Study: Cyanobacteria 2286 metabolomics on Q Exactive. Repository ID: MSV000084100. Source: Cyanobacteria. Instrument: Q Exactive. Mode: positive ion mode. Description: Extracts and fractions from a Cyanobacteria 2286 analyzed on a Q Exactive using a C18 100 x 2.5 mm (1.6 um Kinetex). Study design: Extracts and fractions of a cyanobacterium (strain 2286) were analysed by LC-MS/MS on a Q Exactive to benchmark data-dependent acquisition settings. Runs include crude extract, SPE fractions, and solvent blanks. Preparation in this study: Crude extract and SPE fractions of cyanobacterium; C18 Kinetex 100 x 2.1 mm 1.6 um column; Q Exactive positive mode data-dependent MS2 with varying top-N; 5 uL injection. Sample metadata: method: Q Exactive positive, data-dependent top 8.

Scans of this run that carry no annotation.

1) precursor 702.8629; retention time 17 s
226.9520 [100], 90.9768 [85], 158.9643 [61], 362.9289 [18], 612.3329 [5], 694.3861 [5], 447.1160 [5], 386.3213 [4]

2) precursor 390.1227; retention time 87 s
349.0972 [100], 241.0756 [34], 185.0488 [30], 367.1075 [28], 223.0644 [27], 56.9653 [24], 84.9605 [19], 269.0712 [12], 145.0180 [10], 167.0388 [10], 205.0549 [10], 251.0603 [8], 201.0443 [8], 349.1377 [6], 197.0510 [6], 326.3380 [5], 183.0333 [5], 203.0612 [5], 189.0079 [5], 225.0149 [5], 219.1308 [5], 269.7193 [5]

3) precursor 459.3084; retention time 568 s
459.3092 [100], 327.6610 [7], 388.1555 [7], 227.1438 [7], 312.2653 [6]

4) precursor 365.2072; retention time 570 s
365.2066 [100], 62.9823 [37], 347.1975 [10], 193.1602 [5], 304.9592 [5], 213.0490 [4], 54.0734 [4]

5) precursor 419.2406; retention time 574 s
239.1261 [100], 419.2363 [28], 203.1047 [19], 239.1479 [7], 202.8849 [4]
